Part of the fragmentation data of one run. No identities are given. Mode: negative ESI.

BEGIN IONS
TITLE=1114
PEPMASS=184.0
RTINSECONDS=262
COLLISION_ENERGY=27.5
57.2 92
89.0 248
101.1 282
121.0 90
125.0 76
138.4 132
139.1 999
140.1 98
140.9 217
155.0 102
165.0 573
165.9 171
167.2 179
184.3 185
END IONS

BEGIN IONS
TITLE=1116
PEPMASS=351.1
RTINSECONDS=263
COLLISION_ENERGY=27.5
112.9 195
118.9 139
130.9 109
143.0 169
160.9 98
179.0 999
189.1 121
193.1 98
251.2 192
291.3 87
306.1 131
307.0 152
332.3 83
333.2 645
END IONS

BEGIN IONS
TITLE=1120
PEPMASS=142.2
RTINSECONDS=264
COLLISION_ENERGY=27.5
70.9 17
97.0 14
98.1 10
99.1 18
100.9 5
103.0 8
113.0 26
114.0 7
123.1 11
125.2 19
127.0 26
133.0 11
142.2 999
END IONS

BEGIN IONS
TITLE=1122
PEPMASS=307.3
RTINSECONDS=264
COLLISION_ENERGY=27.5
231.2 14
233.1 52
245.3 37
257.3 29
259.1 999
260.2 209
261.2 964
262.2 157
262.9 118
279.1 93
280.0 13
288.1 14
289.1 61
290.2 13
END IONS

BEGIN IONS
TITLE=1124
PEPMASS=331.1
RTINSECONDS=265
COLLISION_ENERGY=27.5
162.0 414
163.0 37
189.1 50
243.2 246
244.2 56
251.1 15
253.1 26
269.2 610
270.3 80
287.2 999
288.3 125
295.3 17
313.1 364
314.3 93
END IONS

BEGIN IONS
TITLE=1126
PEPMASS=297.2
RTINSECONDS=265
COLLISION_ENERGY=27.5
209.9 24
222.4 13
235.2 999
236.2 152
252.2 14
253.1 12
279.1 622
280.2 95
281.1 24
281.9 11
END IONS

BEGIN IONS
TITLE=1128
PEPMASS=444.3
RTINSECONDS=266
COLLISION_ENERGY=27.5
127.9 543
128.9 85
146.1 706
271.2 412
272.1 103
314.3 55
315.2 732
316.1 165
399.3 42
400.4 506
401.4 125
425.5 127
426.2 999
427.3 463
END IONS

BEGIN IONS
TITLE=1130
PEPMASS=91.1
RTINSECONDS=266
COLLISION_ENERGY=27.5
59.0 58
70.9 84
88.9 37
91.0 999
END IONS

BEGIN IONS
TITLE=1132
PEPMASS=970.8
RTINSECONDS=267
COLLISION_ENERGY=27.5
933.9 19
944.3 31
948.7 98
949.6 37
953.2 999
955.3 12
END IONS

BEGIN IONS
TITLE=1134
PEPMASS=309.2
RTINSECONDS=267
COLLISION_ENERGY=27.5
139.1 11
247.2 999
248.2 154
265.2 45
291.2 597
292.3 104
END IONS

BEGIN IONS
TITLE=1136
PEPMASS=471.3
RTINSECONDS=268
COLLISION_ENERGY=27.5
154.1 332
287.0 227
292.2 280
341.3 860
409.3 205
426.5 352
427.4 489
428.1 239
434.7 236
439.1 200
452.4 829
453.1 999
454.1 475
462.5 159
END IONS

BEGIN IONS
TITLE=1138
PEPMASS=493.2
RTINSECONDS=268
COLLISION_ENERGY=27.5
289.2 27
297.4 39
315.1 29
331.4 31
361.5 35
363.4 146
373.3 248
405.4 29
448.4 80
449.3 64
450.1 61
475.2 999
476.2 297
493.2 52
END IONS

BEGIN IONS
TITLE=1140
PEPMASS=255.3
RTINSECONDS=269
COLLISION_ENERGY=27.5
122.2 62
129.0 57
147.1 162
148.2 48
183.1 76
208.1 64
210.3 174
211.2 999
212.2 314
218.2 45
224.2 47
226.2 55
237.2 200
255.2 394
END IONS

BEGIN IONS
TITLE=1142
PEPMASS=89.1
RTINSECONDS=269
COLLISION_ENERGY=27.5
87.9 49
88.9 999
END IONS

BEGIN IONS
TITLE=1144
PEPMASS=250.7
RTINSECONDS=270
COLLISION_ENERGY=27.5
165.9 66
179.1 138
180.0 65
189.0 185
206.0 351
206.8 999
209.3 102
210.0 62
217.6 55
218.9 151
231.6 92
232.7 279
234.5 73
235.3 201
END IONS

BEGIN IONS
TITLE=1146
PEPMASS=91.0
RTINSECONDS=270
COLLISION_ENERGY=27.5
59.1 43
70.9 59
89.0 26
91.0 999
END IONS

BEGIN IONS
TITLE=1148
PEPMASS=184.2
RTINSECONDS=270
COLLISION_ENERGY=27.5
89.0 475
93.1 59
108.9 74
121.1 107
139.0 999
140.0 206
141.0 514
142.7 86
153.0 70
154.4 103
155.1 61
165.0 571
166.1 75
167.2 143
END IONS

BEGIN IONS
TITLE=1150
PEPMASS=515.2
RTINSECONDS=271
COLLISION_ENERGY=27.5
355.3 11
393.2 35
394.5 10
411.3 273
412.4 81
497.2 999
498.3 293
513.2 17
END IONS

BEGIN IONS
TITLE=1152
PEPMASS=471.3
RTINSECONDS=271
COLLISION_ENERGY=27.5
195.2 68
231.4 34
337.0 48
349.2 69
357.2 74
409.1 37
413.3 39
426.8 86
427.5 88
428.3 89
448.1 35
452.3 227
453.3 999
454.4 60
END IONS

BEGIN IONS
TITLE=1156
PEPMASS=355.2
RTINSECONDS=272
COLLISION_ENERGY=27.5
191.0 139
213.0 116
231.1 111
281.1 152
283.1 183
305.3 156
307.3 445
308.3 159
309.2 590
310.2 264
311.2 999
312.3 200
337.3 509
338.3 126
END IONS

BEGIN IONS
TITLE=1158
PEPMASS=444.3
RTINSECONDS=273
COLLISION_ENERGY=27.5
127.9 273
146.0 497
225.1 139
271.3 175
314.2 309
315.2 208
316.2 51
382.5 70
383.2 57
400.2 999
401.3 266
425.4 67
426.3 938
427.2 264
END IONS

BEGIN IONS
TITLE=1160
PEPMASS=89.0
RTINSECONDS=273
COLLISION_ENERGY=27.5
88.2 88
88.9 999
END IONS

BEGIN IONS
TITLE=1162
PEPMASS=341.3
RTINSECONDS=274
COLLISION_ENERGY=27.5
223.1 999
224.1 45
231.1 36
241.1 26
267.2 16
273.0 22
295.9 25
297.1 271
298.1 200
299.3 14
313.1 15
322.4 18
323.4 39
324.2 21
END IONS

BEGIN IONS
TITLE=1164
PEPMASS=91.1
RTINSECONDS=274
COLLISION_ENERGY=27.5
58.9 44
71.0 72
88.9 27
90.9 999
END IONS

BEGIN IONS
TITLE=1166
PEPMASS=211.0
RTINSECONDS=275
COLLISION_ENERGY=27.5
148.1 14
153.9 999
167.1 460
192.1 16
193.1 26
END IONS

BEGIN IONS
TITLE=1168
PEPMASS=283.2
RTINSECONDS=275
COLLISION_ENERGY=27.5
113.0 76
121.0 89
129.0 297
131.1 104
153.2 647
183.2 122
203.0 172
208.1 99
220.1 116
221.1 244
239.2 658
253.0 101
265.1 999
266.2 135
END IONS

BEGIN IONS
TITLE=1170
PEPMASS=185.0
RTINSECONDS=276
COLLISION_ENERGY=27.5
68.9 83
89.0 394
90.1 38
97.1 289
114.8 125
124.3 45
127.2 44
140.0 44
141.0 694
155.1 61
157.2 42
166.0 82
167.0 999
185.1 811
END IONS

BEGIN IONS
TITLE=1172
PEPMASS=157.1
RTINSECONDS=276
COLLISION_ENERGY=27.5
113.1 5
157.0 999
END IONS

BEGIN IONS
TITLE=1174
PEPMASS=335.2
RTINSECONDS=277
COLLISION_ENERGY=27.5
187.1 76
214.6 24
229.2 31
257.2 79
272.1 28
273.3 142
275.2 215
290.4 91
291.2 84
295.0 999
296.0 26
307.3 24
316.2 66
317.3 196
END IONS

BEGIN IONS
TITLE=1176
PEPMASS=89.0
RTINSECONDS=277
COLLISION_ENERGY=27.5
88.9 999
END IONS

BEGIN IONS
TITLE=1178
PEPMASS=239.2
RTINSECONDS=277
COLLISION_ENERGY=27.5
83.0 36
111.2 23
113.1 14
127.1 10
129.0 665
137.1 31
155.0 40
177.0 19
195.1 93
221.1 999
222.2 73
223.2 35
END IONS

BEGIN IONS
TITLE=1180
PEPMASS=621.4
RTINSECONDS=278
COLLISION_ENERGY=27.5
233.2 11
305.4 18
377.4 11
487.2 34
488.4 13
535.4 999
536.4 313
559.5 655
560.5 210
577.4 45
578.3 29
602.4 11
603.5 505
604.4 174
END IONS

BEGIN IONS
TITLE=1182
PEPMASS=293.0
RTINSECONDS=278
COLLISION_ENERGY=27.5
221.1 240
236.2 999
END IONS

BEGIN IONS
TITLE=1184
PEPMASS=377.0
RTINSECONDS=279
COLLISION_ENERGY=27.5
293.1 38
315.0 999
358.5 68
359.2 38
360.0 18
END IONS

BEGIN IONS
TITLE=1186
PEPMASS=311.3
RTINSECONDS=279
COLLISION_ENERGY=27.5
249.2 999
250.2 73
293.2 308
294.2 36
END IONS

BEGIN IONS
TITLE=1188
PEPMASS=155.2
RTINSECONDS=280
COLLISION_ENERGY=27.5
70.7 12
109.9 10
110.9 29
112.9 7
114.0 15
125.0 13
126.2 12
127.1 46
135.9 13
137.1 27
138.9 6
146.2 16
155.2 999
END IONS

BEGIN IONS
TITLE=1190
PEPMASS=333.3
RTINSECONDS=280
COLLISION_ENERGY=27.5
203.1 35
205.1 102
217.0 41
219.1 14
231.1 28
259.3 28
276.2 14
283.2 47
285.2 599
286.3 139
287.2 999
288.2 198
314.2 18
315.2 67
END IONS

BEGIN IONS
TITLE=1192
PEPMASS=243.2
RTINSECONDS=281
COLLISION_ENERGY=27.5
125.0 999
169.0 217
187.1 13
END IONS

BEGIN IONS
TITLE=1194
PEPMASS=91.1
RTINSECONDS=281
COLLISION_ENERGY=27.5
59.0 37
71.0 67
88.9 22
90.9 999
END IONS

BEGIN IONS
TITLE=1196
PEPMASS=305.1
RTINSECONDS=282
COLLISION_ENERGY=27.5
249.0 47
250.0 40
251.0 35
261.0 41
263.1 47
277.1 999
278.2 179
305.0 20
END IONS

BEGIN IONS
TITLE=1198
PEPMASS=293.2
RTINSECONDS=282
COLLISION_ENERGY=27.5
193.1 487
194.1 28
221.1 390
236.1 999
237.3 21
249.1 475
250.2 44
264.2 18
END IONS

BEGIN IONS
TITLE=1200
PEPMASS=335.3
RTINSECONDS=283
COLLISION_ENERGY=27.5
149.1 11
165.1 15
271.1 74
273.3 999
274.2 187
288.2 10
291.2 170
292.3 42
295.0 124
299.2 62
300.2 15
317.2 681
318.3 157
END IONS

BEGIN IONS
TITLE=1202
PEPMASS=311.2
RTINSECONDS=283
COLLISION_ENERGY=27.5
171.2 12
209.2 11
249.3 999
250.3 238
266.1 12
267.2 35
268.1 32
292.2 54
293.2 572
294.2 106
END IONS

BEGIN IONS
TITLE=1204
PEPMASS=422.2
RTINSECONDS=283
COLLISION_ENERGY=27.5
123.9 369
151.0 44
203.0 213
229.1 35
232.0 224
256.0 474
257.1 71
314.3 41
316.1 999
317.2 143
377.2 38
378.2 40
405.2 47
406.1 32
END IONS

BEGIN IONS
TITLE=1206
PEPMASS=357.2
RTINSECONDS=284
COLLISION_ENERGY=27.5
294.3 14
295.0 129
296.7 48
297.3 174
298.3 43
307.3 24
309.2 36
311.3 15
312.6 165
313.5 196
314.2 999
315.3 61
339.0 231
340.0 67
END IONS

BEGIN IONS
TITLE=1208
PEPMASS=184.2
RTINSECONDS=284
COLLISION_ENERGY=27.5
69.0 92
89.0 408
96.9 69
101.0 97
111.1 67
139.1 999
140.0 134
141.1 175
151.1 76
153.1 98
155.0 139
165.1 267
166.0 105
166.9 79
END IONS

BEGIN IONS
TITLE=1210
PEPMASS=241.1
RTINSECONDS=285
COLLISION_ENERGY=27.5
141.0 710
142.0 44
181.2 62
183.1 69
195.3 81
196.2 41
197.1 132
211.1 44
222.0 108
223.1 999
224.2 232
225.2 50
226.1 63
241.0 47
END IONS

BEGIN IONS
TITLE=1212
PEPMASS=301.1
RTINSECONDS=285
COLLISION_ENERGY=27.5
227.1 999
257.1 14
258.5 12
283.1 24
END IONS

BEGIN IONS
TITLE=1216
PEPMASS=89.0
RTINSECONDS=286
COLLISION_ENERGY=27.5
88.3 65
89.0 999
END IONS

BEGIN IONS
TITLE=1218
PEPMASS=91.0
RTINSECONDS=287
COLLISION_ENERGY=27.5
59.0 39
70.9 101
88.9 33
90.9 999
END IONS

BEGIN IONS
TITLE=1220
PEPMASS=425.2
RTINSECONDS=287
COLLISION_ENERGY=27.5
363.0 46
381.2 999
382.2 276
406.3 12
407.2 12
END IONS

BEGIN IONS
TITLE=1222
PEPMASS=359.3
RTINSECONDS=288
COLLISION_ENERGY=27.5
164.0 43
203.1 85
217.2 23
271.2 82
281.2 57
282.1 28
295.1 24
297.2 999
298.2 173
315.2 703
316.2 166
323.3 42
341.2 525
342.2 93
END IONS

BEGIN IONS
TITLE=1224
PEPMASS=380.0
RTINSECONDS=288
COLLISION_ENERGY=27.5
335.0 21
348.0 999
END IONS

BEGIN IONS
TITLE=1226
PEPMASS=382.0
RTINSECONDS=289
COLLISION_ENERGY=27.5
337.3 16
348.3 47
349.2 396
350.0 999
END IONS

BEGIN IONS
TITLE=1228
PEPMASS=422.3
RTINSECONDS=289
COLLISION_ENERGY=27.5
123.9 217
151.0 37
203.0 52
231.0 15
232.2 172
256.1 230
257.1 30
314.2 15
316.1 999
317.2 126
392.3 12
404.1 16
406.2 26
407.3 25
END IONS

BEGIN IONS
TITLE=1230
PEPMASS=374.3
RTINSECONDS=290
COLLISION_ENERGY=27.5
165.9 97
287.2 94
299.2 221
300.4 195
301.2 184
312.2 207
313.1 135
329.2 222
330.2 592
331.2 151
343.1 119
355.1 309
356.3 999
357.2 509
END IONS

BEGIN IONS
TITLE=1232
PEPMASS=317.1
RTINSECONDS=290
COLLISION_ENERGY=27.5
189.1 11
255.3 55
273.1 999
END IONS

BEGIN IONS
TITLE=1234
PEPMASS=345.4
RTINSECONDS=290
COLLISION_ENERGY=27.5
253.1 20
271.1 71
272.3 15
280.4 430
281.5 999
282.4 522
283.4 68
301.0 14
301.6 20
313.4 40
324.4 135
325.4 308
326.4 225
327.4 42
END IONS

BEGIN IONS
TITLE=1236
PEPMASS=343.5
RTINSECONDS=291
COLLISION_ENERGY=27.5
269.0 10
270.2 13
278.4 407
279.4 812
280.4 999
281.5 542
298.6 27
299.6 15
300.5 12
321.0 11
322.4 102
323.4 249
324.4 348
325.5 214
END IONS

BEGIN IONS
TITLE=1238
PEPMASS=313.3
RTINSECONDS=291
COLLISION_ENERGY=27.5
251.2 999
252.2 147
269.1 15
295.2 489
296.3 80
END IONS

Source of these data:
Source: Rattus norvegicus
Mass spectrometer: Thermo Q Exactive Orbitrap
Run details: method: negative mode, reversed phase C18-PFP; material: brain tissue; chromatography: Reversed phase; ACE Excel 2 C18-PFP (100 x 2.1mm, 2um)
Title: Cocaine administration and withdrawal
